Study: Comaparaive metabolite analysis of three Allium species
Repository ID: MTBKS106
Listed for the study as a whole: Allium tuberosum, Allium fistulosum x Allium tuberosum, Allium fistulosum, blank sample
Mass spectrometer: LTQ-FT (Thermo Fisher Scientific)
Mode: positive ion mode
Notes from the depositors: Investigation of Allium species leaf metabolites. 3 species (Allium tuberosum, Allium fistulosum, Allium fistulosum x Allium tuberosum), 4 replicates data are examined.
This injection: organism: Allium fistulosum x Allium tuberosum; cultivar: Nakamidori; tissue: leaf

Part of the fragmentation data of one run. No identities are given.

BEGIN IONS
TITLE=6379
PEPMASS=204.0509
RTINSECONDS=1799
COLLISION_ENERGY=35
176.092 100
177.054 48
162.972 38
168.128 26
189.214 25
182.904 22
186.154 21
131.872 20
167.187 16
166.055 14
139.949 13
137.977 11
180.891 9
126.139 8
END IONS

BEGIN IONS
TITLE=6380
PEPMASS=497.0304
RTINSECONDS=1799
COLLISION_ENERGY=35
479.080 100
455.825 49
478.410 41
465.562 30
487.582 30
416.937 27
451.165 23
334.869 23
432.972 22
480.915 21
477.329 20
461.177 19
333.162 14
375.304 13
END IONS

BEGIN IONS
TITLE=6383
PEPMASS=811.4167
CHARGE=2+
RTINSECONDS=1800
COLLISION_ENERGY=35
736.343 100
737.096 97
680.100 84
788.144 29
1164.517 26
722.580 23
666.057 18
1165.556 17
681.112 16
793.527 13
1065.496 11
1221.625 10
789.098 8
727.762 8
END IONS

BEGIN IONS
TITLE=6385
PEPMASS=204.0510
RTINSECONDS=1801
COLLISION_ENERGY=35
177.017 100
176.005 95
185.873 58
169.100 41
162.997 30
165.974 26
138.065 26
168.219 24
189.050 18
194.058 16
156.137 15
125.944 13
159.980 10
134.112 9
END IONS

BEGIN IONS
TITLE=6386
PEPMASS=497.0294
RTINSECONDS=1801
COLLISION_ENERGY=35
479.171 100
455.793 68
482.115 35
478.450 35
453.226 32
450.980 28
334.886 27
382.412 24
487.518 24
484.008 17
409.191 17
464.357 15
375.020 15
433.232 14
END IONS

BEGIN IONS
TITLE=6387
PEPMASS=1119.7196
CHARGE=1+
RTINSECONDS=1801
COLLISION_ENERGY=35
709.017 100
958.972 85
1088.092 77
1101.067 52
1077.294 48
640.978 40
1091.421 32
1019.075 31
444.222 24
1072.011 23
853.582 18
339.173 17
END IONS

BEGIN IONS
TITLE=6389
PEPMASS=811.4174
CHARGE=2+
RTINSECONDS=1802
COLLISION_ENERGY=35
736.562 100
680.053 41
737.471 18
1164.540 17
788.091 16
722.660 13
681.042 10
1165.573 10
666.561 9
793.627 8
1221.528 8
1065.466 7
665.845 7
801.672 5
END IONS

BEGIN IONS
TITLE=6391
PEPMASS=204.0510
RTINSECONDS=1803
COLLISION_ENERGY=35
175.985 100
176.984 42
168.082 40
189.105 32
162.980 24
137.921 21
167.148 19
162.078 15
169.214 14
166.175 13
174.099 12
159.999 11
147.063 9
194.029 7
END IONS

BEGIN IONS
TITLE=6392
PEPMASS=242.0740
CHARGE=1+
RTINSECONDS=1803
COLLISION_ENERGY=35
201.083 100
224.114 76
206.046 60
221.274 38
223.204 32
225.140 28
204.111 26
170.024 23
177.217 19
214.051 19
72.917 18
210.043 17
192.958 15
197.166 13
END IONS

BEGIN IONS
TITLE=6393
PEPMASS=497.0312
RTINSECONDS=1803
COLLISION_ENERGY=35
478.925 100
455.676 57
451.004 28
481.941 19
487.474 19
452.662 16
442.062 15
399.314 14
468.097 14
404.499 12
464.994 12
454.301 12
392.185 11
439.299 11
END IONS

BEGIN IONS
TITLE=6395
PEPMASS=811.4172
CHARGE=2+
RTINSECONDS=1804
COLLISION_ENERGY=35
737.042 100
736.265 96
679.862 48
680.571 46
1164.559 29
788.037 28
666.074 23
722.706 22
1165.545 16
1065.520 12
793.215 9
1066.466 8
801.667 8
727.719 8
END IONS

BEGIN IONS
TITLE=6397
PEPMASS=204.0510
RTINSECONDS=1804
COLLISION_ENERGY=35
175.964 100
195.114 42
167.073 37
163.076 33
166.109 33
177.016 31
132.084 29
188.097 21
183.049 20
180.848 18
168.031 18
194.188 15
140.032 15
186.180 15
END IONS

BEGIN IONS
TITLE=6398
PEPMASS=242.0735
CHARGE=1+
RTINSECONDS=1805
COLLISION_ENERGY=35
233.015 100
201.021 100
220.942 91
224.113 56
196.212 30
234.195 23
198.147 22
154.000 22
204.053 19
101.975 16
213.991 16
212.960 15
123.166 14
171.135 13
END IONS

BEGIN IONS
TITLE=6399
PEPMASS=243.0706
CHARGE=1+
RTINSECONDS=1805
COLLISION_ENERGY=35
225.170 100
201.784 97
198.944 57
222.231 30
195.227 23
228.747 21
215.087 19
216.044 19
158.926 18
232.255 16
148.999 10
109.079 9
239.039 8
187.153 8
END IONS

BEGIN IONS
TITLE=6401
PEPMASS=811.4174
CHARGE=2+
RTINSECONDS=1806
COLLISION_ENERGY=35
736.383 100
737.035 89
680.517 49
679.827 49
788.509 23
1164.510 22
722.670 22
1165.581 22
666.081 21
787.884 15
793.138 15
1065.480 14
1221.524 11
737.919 9
END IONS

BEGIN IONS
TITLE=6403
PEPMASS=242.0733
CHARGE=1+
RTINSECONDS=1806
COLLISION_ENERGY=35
224.160 100
233.263 39
205.933 36
204.020 33
200.958 20
221.185 18
219.246 18
198.171 17
199.214 17
226.055 13
183.013 12
225.161 11
210.123 10
194.995 9
END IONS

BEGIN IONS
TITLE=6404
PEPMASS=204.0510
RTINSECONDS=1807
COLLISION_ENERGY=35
176.061 100
194.866 37
177.024 25
162.912 22
186.100 20
174.068 17
167.894 17
167.087 14
165.964 10
183.866 10
189.083 8
175.158 7
161.957 6
160.094 5
END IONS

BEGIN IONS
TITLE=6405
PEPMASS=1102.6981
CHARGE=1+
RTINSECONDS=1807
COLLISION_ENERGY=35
665.282 100
666.321 75
1084.612 32
647.277 26
648.367 25
485.293 23
486.281 19
1044.487 17
1083.659 14
607.212 11
892.347 10
608.320 9
1043.369 9
971.314 7
END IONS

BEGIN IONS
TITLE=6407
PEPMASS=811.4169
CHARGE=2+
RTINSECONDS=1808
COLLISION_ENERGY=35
737.015 100
736.350 69
680.535 43
679.782 36
788.146 25
1164.512 22
666.040 19
722.654 16
1165.528 13
1065.479 9
1221.585 9
793.105 8
1066.487 8
727.805 7
END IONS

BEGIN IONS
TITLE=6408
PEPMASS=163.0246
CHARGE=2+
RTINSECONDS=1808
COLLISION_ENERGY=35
121.012 100
73.012 23
91.067 14
86.984 9
END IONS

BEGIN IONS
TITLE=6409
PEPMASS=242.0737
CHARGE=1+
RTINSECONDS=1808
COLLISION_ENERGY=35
214.183 100
200.976 60
225.240 45
204.048 40
226.163 39
219.988 38
167.042 27
205.983 24
176.189 19
171.212 18
218.833 17
121.076 16
106.995 14
233.217 11
END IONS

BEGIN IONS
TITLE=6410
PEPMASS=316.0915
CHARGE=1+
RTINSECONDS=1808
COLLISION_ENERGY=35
298.236 100
307.084 50
288.144 49
297.130 36
279.150 28
261.200 25
258.130 22
273.112 22
309.007 20
274.861 19
228.089 17
180.973 17
301.688 16
272.286 15
END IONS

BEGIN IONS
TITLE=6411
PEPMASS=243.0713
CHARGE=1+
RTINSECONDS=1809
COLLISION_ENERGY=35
225.046 100
202.097 67
198.777 22
197.215 20
234.979 16
220.007 12
225.931 8
186.215 6
147.069 6
183.206 6
185.138 5
211.265 5
158.144 4
228.168 4
END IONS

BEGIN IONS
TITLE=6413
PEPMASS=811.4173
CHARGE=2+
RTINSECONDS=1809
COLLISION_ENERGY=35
736.595 100
680.518 32
679.852 26
737.484 21
788.127 19
1164.521 16
666.056 15
722.633 14
1165.525 9
1065.499 7
1221.602 7
793.651 6
1222.549 5
1066.477 5
END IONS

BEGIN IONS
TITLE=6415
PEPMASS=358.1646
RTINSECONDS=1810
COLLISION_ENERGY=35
191.086 100
END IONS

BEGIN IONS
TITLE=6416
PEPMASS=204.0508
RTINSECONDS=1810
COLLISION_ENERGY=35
176.085 100
177.103 72
189.145 40
182.980 27
163.081 26
188.066 23
159.977 19
179.077 18
167.816 17
185.076 16
161.874 16
139.960 12
148.103 12
185.869 11
END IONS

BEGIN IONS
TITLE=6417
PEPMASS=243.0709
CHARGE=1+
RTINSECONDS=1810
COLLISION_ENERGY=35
201.985 100
199.013 70
235.262 32
215.139 28
226.066 21
197.127 16
173.088 15
156.913 14
227.914 14
185.042 13
207.232 10
209.098 9
194.943 8
211.051 8
END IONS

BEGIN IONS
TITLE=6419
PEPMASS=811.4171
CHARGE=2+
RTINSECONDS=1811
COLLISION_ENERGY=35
736.600 100
680.064 45
737.490 19
788.108 18
1164.572 16
722.608 14
1165.533 11
681.013 9
1065.434 8
801.722 7
665.750 7
1221.604 7
666.521 6
793.214 6
END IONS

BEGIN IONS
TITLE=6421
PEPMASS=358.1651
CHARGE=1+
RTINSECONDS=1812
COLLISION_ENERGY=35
191.097 100
END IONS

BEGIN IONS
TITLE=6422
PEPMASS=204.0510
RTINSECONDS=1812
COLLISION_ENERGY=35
176.104 100
177.108 73
188.988 41
186.054 37
168.003 37
168.996 31
161.094 28
166.118 25
178.991 24
163.121 24
167.187 22
152.018 16
138.070 14
161.999 13
END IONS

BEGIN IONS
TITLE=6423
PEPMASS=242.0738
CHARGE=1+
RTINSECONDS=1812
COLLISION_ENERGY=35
201.016 100
214.257 50
206.013 45
167.850 38
220.131 36
204.049 27
115.972 26
207.060 25
197.964 24
205.173 21
95.012 20
138.948 15
178.167 15
159.031 13
END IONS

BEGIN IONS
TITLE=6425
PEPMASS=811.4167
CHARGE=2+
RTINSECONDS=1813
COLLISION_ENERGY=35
737.031 100
736.321 90
680.479 49
679.841 45
788.142 29
1164.496 25
666.113 20
1165.584 19
722.579 14
802.004 11
727.689 10
1065.417 9
793.190 9
789.185 8
END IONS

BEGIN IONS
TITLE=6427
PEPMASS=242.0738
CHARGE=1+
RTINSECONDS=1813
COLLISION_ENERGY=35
212.221 100
200.989 91
229.840 72
205.963 56
204.068 53
199.800 46
220.245 31
184.237 29
168.073 26
183.107 25
171.196 22
157.125 21
81.083 21
186.241 20
END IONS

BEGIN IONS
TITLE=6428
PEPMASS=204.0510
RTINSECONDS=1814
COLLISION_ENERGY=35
176.155 100
177.018 51
162.958 26
195.109 25
151.979 25
171.938 24
180.878 21
195.809 19
186.179 17
115.115 16
173.959 15
168.048 15
167.164 13
137.966 13
END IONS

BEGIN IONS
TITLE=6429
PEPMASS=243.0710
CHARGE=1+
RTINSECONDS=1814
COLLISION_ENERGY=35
225.078 100
202.016 27
198.784 12
214.970 10
212.163 7
193.245 7
170.916 6
169.212 5
225.899 5
END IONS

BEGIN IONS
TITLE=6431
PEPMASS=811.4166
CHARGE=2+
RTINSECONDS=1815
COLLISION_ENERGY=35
737.021 100
736.322 93
680.036 85
1164.527 28
666.073 20
787.955 19
722.670 18
681.061 17
1165.548 16
788.627 15
1065.492 14
801.692 10
1221.555 10
727.673 10
END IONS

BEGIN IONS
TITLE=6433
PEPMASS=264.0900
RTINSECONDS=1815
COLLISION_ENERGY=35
249.016 100
217.950 9
235.812 5
251.062 5
246.257 4
END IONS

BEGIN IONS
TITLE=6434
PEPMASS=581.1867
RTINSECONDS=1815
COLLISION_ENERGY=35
548.102 100
549.173 93
424.230 37
368.217 27
429.088 19
367.194 19
563.041 18
564.958 15
551.324 13
425.216 10
341.074 9
571.368 9
340.216 9
356.905 8
END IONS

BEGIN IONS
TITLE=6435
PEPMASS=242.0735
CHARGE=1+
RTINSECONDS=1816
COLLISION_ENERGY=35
201.103 100
224.175 84
221.104 44
203.939 34
196.237 30
206.144 27
214.222 25
168.137 25
198.059 20
172.063 20
227.769 20
213.198 18
200.072 16
233.115 15
END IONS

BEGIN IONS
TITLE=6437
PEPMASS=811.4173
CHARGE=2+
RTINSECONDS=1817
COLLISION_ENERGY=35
736.368 100
737.053 88
680.508 50
679.786 45
1164.557 33
722.650 26
666.017 22
788.549 20
1165.545 18
787.923 17
793.221 13
1065.485 13
801.713 12
1221.500 9
END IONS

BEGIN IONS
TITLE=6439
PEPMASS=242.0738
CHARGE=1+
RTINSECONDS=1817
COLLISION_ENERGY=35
201.015 100
198.219 52
168.018 38
225.111 38
199.242 36
221.996 35
185.041 17
177.061 15
205.966 15
228.030 14
205.178 13
204.138 11
85.096 10
155.117 9
END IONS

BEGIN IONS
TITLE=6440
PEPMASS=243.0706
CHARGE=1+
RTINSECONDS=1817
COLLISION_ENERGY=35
225.113 100
202.029 9
END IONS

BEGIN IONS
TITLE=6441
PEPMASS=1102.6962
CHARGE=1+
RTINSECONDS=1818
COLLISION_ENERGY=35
665.237 100
666.343 88
1084.646 37
647.286 24
1044.541 22
648.399 21
486.224 20
485.210 19
1083.561 15
1043.523 14
607.300 12
608.375 10
339.211 9
892.335 9
END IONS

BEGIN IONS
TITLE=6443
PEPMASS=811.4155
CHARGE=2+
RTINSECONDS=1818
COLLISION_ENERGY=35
736.598 100
680.121 53
1164.530 17
737.523 16
788.604 14
787.869 13
722.622 13
666.090 12
1165.525 10
681.043 9
1065.517 8
801.760 7
1221.601 7
793.220 6
END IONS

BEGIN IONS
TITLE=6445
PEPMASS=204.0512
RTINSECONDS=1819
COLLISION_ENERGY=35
176.040 100
177.067 74
159.950 24
169.078 23
162.930 23
189.127 19
194.046 16
184.822 15
167.164 12
160.985 11
171.212 11
168.083 10
62.060 10
195.244 9
END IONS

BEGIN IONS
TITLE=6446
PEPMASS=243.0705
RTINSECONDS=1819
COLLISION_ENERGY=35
225.059 100
202.017 4
END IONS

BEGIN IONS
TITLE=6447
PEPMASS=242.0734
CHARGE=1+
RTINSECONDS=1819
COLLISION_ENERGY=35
224.133 100
204.035 94
201.086 65
221.077 42
233.265 28
206.100 24
198.156 20
168.895 17
178.179 17
170.155 16
183.078 15
181.053 13
131.963 13
167.113 12
END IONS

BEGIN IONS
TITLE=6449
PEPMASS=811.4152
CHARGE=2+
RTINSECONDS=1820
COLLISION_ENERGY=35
736.555 100
680.078 53
737.502 21
1164.549 16
666.097 14
722.566 12
787.984 12
788.680 11
681.031 10
1165.563 10
1065.506 8
793.629 7
801.780 7
1221.615 7
END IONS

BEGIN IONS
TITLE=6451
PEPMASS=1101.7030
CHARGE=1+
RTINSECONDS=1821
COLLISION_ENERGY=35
665.253 100
666.363 100
1084.628 42
647.320 35
1044.547 25
648.334 21
486.294 20
1083.573 20
1043.625 15
485.370 15
607.285 12
891.816 10
339.180 9
608.303 9
END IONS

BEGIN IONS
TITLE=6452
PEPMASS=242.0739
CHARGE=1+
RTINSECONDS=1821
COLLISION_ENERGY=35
200.868 100
223.978 77
206.009 40
234.047 35
214.151 27
176.975 23
213.088 23
109.136 18
220.927 17
184.055 15
229.926 14
181.024 11
207.214 10
185.994 9
END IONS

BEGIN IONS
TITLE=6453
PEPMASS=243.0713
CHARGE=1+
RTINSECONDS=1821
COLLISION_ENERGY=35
225.084 100
END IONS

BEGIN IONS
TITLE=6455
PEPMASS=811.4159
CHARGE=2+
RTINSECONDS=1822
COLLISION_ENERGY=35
736.624 100
679.883 33
680.550 25
737.489 19
1164.525 18
666.009 12
722.681 12
1165.519 10
788.448 9
793.135 8
787.796 8
1065.534 8
1221.609 6
794.058 6
END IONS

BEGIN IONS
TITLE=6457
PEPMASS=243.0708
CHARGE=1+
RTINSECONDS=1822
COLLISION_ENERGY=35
225.121 100
END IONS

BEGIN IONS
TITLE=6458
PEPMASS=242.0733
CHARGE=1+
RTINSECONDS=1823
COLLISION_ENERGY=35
200.825 100
204.147 73
181.978 61
197.968 58
221.088 52
196.034 51
183.177 37
168.187 35
166.121 32
102.088 29
206.148 26
91.086 22
227.089 21
220.193 20
END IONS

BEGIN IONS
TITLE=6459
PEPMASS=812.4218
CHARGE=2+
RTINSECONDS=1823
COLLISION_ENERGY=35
737.577 100
736.893 65
681.020 51
680.218 24
788.888 24
1166.574 20
723.309 16
794.159 12
1165.569 11
666.737 11
802.987 8
789.586 8
1066.505 8
1223.639 7
END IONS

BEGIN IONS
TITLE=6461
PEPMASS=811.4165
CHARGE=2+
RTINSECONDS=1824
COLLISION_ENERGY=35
736.654 100
680.107 47
737.614 16
1164.599 14
666.105 14
1165.611 13
788.591 13
681.022 10
787.885 10
723.097 9
1065.491 8
793.856 7
722.386 7
1221.520 6
END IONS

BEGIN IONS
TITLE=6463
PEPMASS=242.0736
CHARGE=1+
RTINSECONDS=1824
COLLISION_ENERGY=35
224.170 100
201.060 61
204.000 50
220.273 40
199.098 25
159.978 21
207.234 20
177.128 19
129.051 18
178.073 16
142.132 15
198.148 13
205.881 12
170.004 10
END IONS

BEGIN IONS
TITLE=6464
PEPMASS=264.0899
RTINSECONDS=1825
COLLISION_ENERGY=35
248.943 100
217.930 9
235.926 5
END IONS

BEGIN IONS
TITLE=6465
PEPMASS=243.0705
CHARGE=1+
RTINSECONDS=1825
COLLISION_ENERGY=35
225.107 100
END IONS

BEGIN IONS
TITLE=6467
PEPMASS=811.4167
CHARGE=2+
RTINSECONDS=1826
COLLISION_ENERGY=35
736.591 100
679.871 29
680.558 25
737.466 18
1164.542 17
788.151 16
666.135 13
722.635 11
1165.580 10
1065.510 9
793.184 8
1221.527 7
1222.605 5
789.161 4
END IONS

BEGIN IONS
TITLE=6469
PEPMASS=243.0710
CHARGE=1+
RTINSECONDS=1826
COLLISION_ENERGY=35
225.106 100
END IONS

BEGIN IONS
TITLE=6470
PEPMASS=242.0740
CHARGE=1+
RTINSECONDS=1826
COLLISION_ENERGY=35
224.092 100
201.079 63
203.928 31
196.222 31
182.949 30
227.859 28
220.251 24
102.062 21
205.847 19
212.934 19
199.249 17
168.133 17
115.037 16
225.071 14
END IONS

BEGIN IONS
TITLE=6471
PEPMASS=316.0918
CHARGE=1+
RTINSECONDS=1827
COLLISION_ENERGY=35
298.186 100
275.017 34
280.233 31
297.260 30
288.015 12
306.717 12
292.302 11
270.182 9
285.689 8
308.716 7
274.002 7
299.687 7
287.120 7
251.251 7
END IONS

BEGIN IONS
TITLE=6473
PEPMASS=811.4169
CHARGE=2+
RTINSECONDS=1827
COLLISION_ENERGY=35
736.321 100
737.022 98
679.851 50
680.525 42
788.142 33
1164.534 33
666.103 19
722.610 19
1165.558 19
1065.487 12
801.748 12
1221.552 12
793.627 11
1222.619 8
END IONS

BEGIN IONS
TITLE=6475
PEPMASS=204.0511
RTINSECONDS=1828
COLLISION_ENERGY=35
176.136 100
177.091 34
167.092 32
195.018 21
169.013 16
161.012 14
168.030 14
182.109 14
189.196 13
140.042 12
96.026 9
138.070 7
158.037 6
138.891 6
END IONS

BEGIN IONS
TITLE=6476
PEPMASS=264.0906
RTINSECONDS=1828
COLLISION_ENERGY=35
248.935 100
218.030 7
END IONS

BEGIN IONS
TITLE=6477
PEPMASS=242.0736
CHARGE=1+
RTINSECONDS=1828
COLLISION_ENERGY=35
224.163 100
200.998 100
204.003 84
168.070 46
223.194 44
213.998 33
186.102 31
185.224 30
196.048 24
206.173 23
170.129 22
183.141 21
198.972 17
208.828 13
END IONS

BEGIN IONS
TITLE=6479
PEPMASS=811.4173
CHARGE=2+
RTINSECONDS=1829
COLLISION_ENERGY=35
736.576 100
680.063 46
737.570 18
1164.551 15
788.105 15
722.666 14
680.972 10
1165.504 9
665.760 7
801.760 7
666.536 7
1065.466 7
1221.542 6
793.270 6
END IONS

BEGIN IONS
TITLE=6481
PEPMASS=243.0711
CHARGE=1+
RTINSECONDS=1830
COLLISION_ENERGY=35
225.124 100
END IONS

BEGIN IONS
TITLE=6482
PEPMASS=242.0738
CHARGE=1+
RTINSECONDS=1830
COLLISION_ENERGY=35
224.045 100
201.081 46
172.129 33
214.132 29
196.146 29
225.091 25
153.139 23
200.225 22
199.250 21
158.056 14
168.046 14
223.189 13
165.915 11
229.996 10
END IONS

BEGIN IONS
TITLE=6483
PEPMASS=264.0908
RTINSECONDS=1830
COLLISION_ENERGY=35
249.085 100
246.092 10
218.173 9
223.037 8
END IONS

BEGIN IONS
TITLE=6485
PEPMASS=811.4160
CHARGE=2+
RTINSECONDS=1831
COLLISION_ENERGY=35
737.115 100
736.350 56
680.528 40
679.823 26
788.197 23
1164.596 17
722.836 14
1165.613 14
1065.355 9
666.438 7
793.181 7
801.704 7
1222.570 6
1066.380 6
END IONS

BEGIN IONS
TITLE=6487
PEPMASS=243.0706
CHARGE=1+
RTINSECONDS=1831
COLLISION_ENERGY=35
225.167 100
END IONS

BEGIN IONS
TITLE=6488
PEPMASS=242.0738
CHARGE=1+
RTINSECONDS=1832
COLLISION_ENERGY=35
224.073 100
201.111 59
160.178 58
203.903 55
199.066 53
227.924 52
185.908 48
148.186 41
168.164 39
206.102 37
236.277 36
233.251 34
158.173 33
169.028 33
END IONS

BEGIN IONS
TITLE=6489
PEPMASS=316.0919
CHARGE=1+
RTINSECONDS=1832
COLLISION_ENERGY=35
298.239 100
274.760 94
260.949 74
307.150 38
273.282 34
114.087 26
288.101 25
202.061 18
213.156 15
242.293 15
271.965 14
239.865 14
299.246 14
307.945 14
END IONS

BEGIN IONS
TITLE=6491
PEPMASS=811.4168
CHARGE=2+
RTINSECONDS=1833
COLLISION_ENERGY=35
736.617 100
680.072 50
737.542 19
1164.579 14
1165.529 13
722.611 12
788.675 12
787.860 10
681.048 10
666.017 10
1065.435 9
1221.601 8
793.118 8
802.111 7
END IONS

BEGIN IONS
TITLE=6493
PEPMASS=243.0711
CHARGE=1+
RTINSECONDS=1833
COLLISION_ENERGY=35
225.092 100
END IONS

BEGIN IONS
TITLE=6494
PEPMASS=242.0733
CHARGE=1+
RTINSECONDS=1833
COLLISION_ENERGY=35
224.153 100
221.131 93
204.134 44
184.928 42
168.154 32
223.196 29
196.120 24
198.005 24
170.071 24
233.183 23
191.890 23
221.855 21
171.172 20
193.888 19
END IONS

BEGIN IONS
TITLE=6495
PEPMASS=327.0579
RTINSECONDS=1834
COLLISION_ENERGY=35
236.842 100
163.020 92
280.987 51
284.167 47
270.087 46
282.960 34
250.939 30
309.240 29
179.074 23
310.991 17
147.071 17
269.047 15
308.264 14
285.788 10
END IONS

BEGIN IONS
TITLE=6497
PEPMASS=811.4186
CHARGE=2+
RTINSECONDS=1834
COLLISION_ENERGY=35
736.569 100
680.511 32
679.810 23
737.487 19
788.088 17
1164.506 15
722.691 13
1165.575 10
666.590 9
1221.603 7
793.539 7
665.819 7
1065.489 6
789.027 5
END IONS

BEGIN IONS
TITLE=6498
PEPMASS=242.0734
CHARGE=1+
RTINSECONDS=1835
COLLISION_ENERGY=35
201.000 100
203.890 47
224.158 45
168.141 27
206.026 22
205.182 19
230.160 15
224.839 14
206.929 14
223.266 13
227.143 9
167.176 7
173.954 7
159.153 7
END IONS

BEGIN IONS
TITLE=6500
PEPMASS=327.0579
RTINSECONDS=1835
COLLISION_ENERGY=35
236.828 100
163.079 91
270.309 49
281.160 48
309.334 30
250.940 25
283.967 24
311.099 19
282.919 15
178.917 14
308.307 13
147.047 12
317.851 9
233.082 8
END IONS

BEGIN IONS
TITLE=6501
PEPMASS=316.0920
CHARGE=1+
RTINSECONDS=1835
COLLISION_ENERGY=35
298.268 100
287.807 85
261.114 74
274.884 50
273.084 49
280.201 33
296.073 25
214.087 21
256.314 21
272.012 21
226.265 19
186.225 18
231.872 17
227.122 16
END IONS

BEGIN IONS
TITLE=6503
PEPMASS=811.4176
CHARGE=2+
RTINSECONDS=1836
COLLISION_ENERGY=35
736.545 100
680.117 47
737.498 18
788.086 18
1164.581 17
1165.564 10
722.408 10
681.016 9
793.503 8
723.083 8
1065.439 8
666.477 8
665.825 7
801.726 7
END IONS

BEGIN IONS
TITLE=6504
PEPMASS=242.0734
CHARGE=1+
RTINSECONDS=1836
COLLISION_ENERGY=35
224.164 100
201.012 35
235.105 32
203.975 30
196.140 27
185.233 27
212.152 19
233.810 17
218.964 16
225.160 15
161.000 15
206.060 14
168.125 14
155.049 13
END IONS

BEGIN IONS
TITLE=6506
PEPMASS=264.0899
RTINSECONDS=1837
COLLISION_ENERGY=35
249.017 100
218.019 14
246.220 10
222.951 10
251.065 5
END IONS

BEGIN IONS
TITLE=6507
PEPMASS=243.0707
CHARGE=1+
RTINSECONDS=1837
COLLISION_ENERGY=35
225.102 100
202.072 5
END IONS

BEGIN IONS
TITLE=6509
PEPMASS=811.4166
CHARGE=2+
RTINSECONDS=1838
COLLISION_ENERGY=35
736.603 100
680.570 30
679.787 23
788.196 19
1164.598 15
737.543 14
793.244 10
723.148 10
1165.562 9
722.401 9
666.513 8
1065.435 7
1221.586 6
665.792 6
END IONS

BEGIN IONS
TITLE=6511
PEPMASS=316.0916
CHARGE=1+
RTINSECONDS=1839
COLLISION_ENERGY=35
297.273 100
298.363 94
287.950 79
270.062 78
261.049 55
274.935 44
279.349 44
278.262 39
307.336 31
295.697 28
132.038 28
273.059 28
130.161 27
274.257 24
END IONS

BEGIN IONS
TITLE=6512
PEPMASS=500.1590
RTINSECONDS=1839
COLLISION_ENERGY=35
485.097 100
484.105 46
458.938 39
481.801 17
277.954 16
441.052 13
349.909 10
440.060 9
468.756 9
483.179 9
454.213 8
475.534 8
451.489 8
491.724 8
END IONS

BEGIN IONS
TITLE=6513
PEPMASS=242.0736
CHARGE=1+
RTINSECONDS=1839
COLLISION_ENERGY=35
224.168 100
201.123 30
195.962 26
204.026 23
184.099 18
212.128 18
221.273 17
157.198 13
138.062 12
199.001 12
206.014 8
176.092 7
109.130 7
214.070 6
END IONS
